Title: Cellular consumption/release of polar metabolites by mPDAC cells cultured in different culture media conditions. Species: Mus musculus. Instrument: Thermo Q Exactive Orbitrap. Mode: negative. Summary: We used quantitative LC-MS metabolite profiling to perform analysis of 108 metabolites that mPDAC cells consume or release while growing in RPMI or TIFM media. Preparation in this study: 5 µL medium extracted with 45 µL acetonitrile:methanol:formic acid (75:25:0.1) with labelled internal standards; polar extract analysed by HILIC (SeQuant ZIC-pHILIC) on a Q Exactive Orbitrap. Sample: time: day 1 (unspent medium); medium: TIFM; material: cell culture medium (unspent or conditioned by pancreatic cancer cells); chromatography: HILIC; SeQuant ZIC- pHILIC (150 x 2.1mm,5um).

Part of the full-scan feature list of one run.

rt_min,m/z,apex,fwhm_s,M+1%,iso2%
0.25,94.981,4.3e6,5,-,-
0.36,100.986,4.8e5,13,-,-
0.56,94.981,4.2e6,11,-,-
0.62,94.981,4.5e6,16,-,-
0.66,96.971,6.4e5,22,-,-
0.70,100.987,4.8e5,9,-,-
0.80,104.000,8.5e5,15,-,-
0.80,116.929,8.4e5,10,-,-
0.98,104.000,8.9e5,12,-,-
1.11,100.986,4.9e5,30,-,-
1.15,104.000,9.0e5,5,-,-
1.15,116.929,7.4e5,9,-,-
1.25,104.000,8.9e5,10,-,-
1.27,96.971,6.2e5,13,-,-
1.29,116.929,7.5e5,9,-,-
1.31,94.981,4.6e6,17,-,-
1.43,96.971,5.8e5,12,-,-
1.61,100.986,4.9e5,28,-,-
1.67,96.971,6.1e5,9,-,-
1.69,94.981,4.9e6,16,0,-
1.69,116.929,8.6e5,13,-,-
1.71,104.000,1.1e6,28,-,-
1.71,84.010,7.5e5,101,-,-
1.77,96.971,6.6e5,6,-,-
1.81,94.981,4.2e6,9,-,-
1.85,884.699,1.3e6,17,20,-
1.85,697.300,1.0e6,10,36,-
1.85,798.642,5.5e5,24,-,-
1.85,489.281,5.3e5,10,37,-
1.85,779.655,5.2e5,16,-,-
1.85,535.287,4.5e5,10,31,-
1.85,876.674,4.2e5,23,-,-
1.85,856.676,2.8e5,17,47,-
1.87,473.286,1.1e6,12,31,-
1.87,777.640,1.0e6,19,18,-
1.87,886.714,8.8e5,19,18,-
1.87,882.683,7.6e5,19,59,-
1.87,655.428,5.2e5,9,26,-
1.87,888.729,5.1e5,19,-,-
1.87,858.692,4.4e5,15,-,-
1.87,781.671,3.2e5,19,53,-
1.89,724.607,6.3e5,14,-,-
1.89,384.315,5.8e5,16,-,-
1.89,783.686,3.4e5,15,-,-
1.89,741.614,3.2e5,13,68,-
1.89,776.636,3.1e5,15,-,-
1.91,283.267,7.9e7,19,18,2
1.91,393.281,3.0e6,21,-,-
1.91,339.203,1.1e6,19,26,-
1.91,713.583,9.0e5,15,49,-
1.91,311.298,8.5e5,12,17,-
1.91,860.707,3.3e5,15,-,-
1.91,715.617,3.1e5,13,51,-
1.93,401.294,2.5e6,15,24,-
1.93,347.283,1.8e6,20,23,-
1.93,293.182,1.3e6,15,19,-
1.93,375.315,9.9e5,15,22,-
1.93,266.153,8.1e5,14,-,-
1.93,683.501,5.1e5,12,40,-
1.93,231.168,4.1e5,14,-,-
1.93,722.607,3.9e5,12,-,-
1.93,299.312,3.6e5,19,-,-
1.93,686.555,3.5e5,17,34,-
1.93,637.873,3.0e5,7,-,-
1.93,159.469,3.0e5,8,-,-
1.95,357.304,7.3e6,16,23,3
1.95,695.572,2.7e6,15,44,13
1.95,723.604,1.3e6,13,-,-
1.95,255.224,1.1e6,21,22,-
1.95,687.586,6.2e5,14,54,-
1.95,255.217,5.7e5,19,-,-
1.95,659.554,5.0e5,15,56,-
1.95,753.649,4.8e5,27,-,-
1.95,655.468,2.8e5,15,52,-
1.97,329.273,1.2e7,19,19,3
1.97,373.263,3.1e6,19,27,5
1.97,395.278,9.0e5,21,29,-
1.97,694.576,8.0e5,14,-,-
1.97,269.251,6.2e5,19,-,-
1.97,366.253,4.8e5,19,-,-
1.99,255.235,1.6e8,20,17,1
1.99,325.187,1.2e7,15,20,5
1.99,265.150,6.8e6,14,-,-
1.99,311.171,4.7e6,14,17,5
1.99,297.155,2.7e6,13,18,5
1.99,374.248,2.4e6,17,24,-
1.99,685.552,1.0e6,15,-,-
1.99,297.296,7.8e5,16,-,-
1.99,394.285,7.6e5,19,-,-
1.99,356.284,7.2e5,22,-,-
1.99,387.188,5.9e5,14,25,-
1.99,420.300,5.7e5,22,-,-
1.99,281.251,5.5e5,15,-,-
1.99,309.177,4.7e5,10,-,-
1.99,400.310,4.6e5,16,-,-
1.99,303.236,4.3e5,9,-,-
1.99,373.280,4.1e5,23,-,-
1.99,273.129,3.8e5,15,-,-
1.99,267.146,3.7e5,10,-,-
1.99,371.284,3.6e5,14,-,-
